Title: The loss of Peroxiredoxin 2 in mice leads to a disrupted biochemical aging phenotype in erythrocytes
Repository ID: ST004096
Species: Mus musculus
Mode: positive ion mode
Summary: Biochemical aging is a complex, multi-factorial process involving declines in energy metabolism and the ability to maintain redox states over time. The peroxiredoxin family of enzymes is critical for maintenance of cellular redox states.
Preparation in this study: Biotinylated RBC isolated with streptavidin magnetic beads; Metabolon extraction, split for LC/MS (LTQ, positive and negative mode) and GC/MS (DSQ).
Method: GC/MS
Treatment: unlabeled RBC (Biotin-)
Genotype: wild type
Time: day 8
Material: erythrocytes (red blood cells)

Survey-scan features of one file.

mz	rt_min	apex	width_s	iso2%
72.1	3.49	1.6e6	1	-
189.2	3.49	1.1e6	1	-
117.1	3.49	1.1e6	1	-
99.0	3.49	1.0e6	2	-
131.1	3.49	8.5e5	1	-
172.6	3.49	7.7e5	1	-
114.1	3.49	6.0e5	1	-
116.1	3.49	5.3e5	1	-
85.2	3.49	5.1e5	1	-
79.6	3.49	4.8e5	1	-
115.1	3.49	3.7e5	1	-
56.1	3.51	1.4e7	1	-
71.1	3.51	6.0e6	1	-
113.1	3.51	4.6e6	1	-
70.1	3.51	2.3e6	1	-
55.2	3.51	9.9e5	1	-
54.1	3.51	8.1e5	1	-
112.0	3.51	4.5e5	1	-
163.1	3.52	2.4e6	1	14
169.8	3.53	3.6e5	2	-
171.1	3.54	6.4e6	1	-
170.1	3.54	6.7e5	1	-
78.1	3.54	5.2e5	1	-
186.2	3.54	3.1e5	1	-
72.0	3.55	5.0e6	2	-
142.8	3.55	3.7e6	2	-
156.1	3.55	1.1e6	1	-
69.1	3.55	6.3e5	2	-
85.1	3.55	3.7e5	1	-
155.1	3.55	3.2e5	2	-
73.0	3.55	9.0e7	1	4
144.1	3.55	8.6e7	1	3
158.1	3.55	2.7e7	1	4
59.1	3.55	1.0e7	1	4
70.1	3.55	5.2e6	1	-
102.1	3.55	4.7e6	1	4
100.0	3.55	4.5e6	1	-
142.1	3.55	3.1e6	1	-
58.1	3.55	2.4e6	1	-
86.1	3.55	2.2e6	1	-
57.1	3.55	2.1e6	1	-
98.1	3.55	2.0e6	1	-
114.1	3.55	1.8e6	1	-
55.1	3.55	1.5e6	1	-
84.1	3.55	1.3e6	1	-
101.1	3.55	1.1e6	1	-
173.2	3.55	9.0e5	2	-
128.1	3.55	8.9e5	1	-
64.6	3.55	7.9e5	1	-
116.0	3.55	7.1e5	1	-
130.1	3.55	5.5e5	1	-
87.1	3.55	5.1e5	1	-
54.2	3.55	4.9e5	1	-
68.1	3.55	4.1e5	1	-
115.1	3.55	3.6e5	1	-
129.2	3.55	3.5e5	1	-
141.2	3.55	6.1e5	1	-
119.1	3.59	4.1e5	2	-
72.1	3.65	5.3e6	1	-
87.1	3.65	3.8e6	1	-
58.1	3.65	3.1e6	1	-
74.1	3.65	8.9e5	2	-
86.1	3.65	4.5e5	1	-
55.1	3.65	4.1e5	1	-
71.2	3.66	4.4e5	1	-
59.1	3.66	6.8e5	1	8
116.1	3.66	4.9e5	1	-
73.0	3.67	7.2e6	2	-
130.1	3.67	5.6e6	1	5
158.1	3.67	1.2e6	1	6
129.1	3.67	4.8e5	2	-
281.1	3.69	1.6e7	1	16
265.0	3.69	2.0e6	1	21
207.1	3.69	1.5e6	2	9
249.0	3.69	1.1e6	1	-
191.1	3.69	1.1e6	1	-
193.0	3.69	9.4e5	1	15
279.9	3.69	7.9e5	2	-
279.2	3.69	7.5e5	1	-
251.0	3.69	3.9e5	1	-
250.0	3.69	3.5e5	1	-
206.2	3.69	3.2e5	1	-
133.4	3.69	4.1e5	2	-
124.9	3.69	3.1e5	1	-
221.1	3.71	6.4e6	1	12
133.0	3.71	7.0e5	1	-
220.4	3.71	6.7e5	1	-
263.2	3.71	5.7e5	1	-
205.1	3.71	4.9e5	1	-
219.6	3.71	3.7e5	1	-
86.1	3.87	9.2e5	1	4
69.0	3.87	4.0e5	2	-
183.2	3.87	3.3e5	1	-
58.1	3.87	4.4e6	1	1
72.1	3.87	1.4e6	1	-
56.1	3.87	3.7e5	1	-
115.1	3.88	1.1e6	1	-
100.1	3.88	3.3e5	1	-
105.2	3.90	3.4e5	1	-
75.0	3.95	9.1e5	2	-
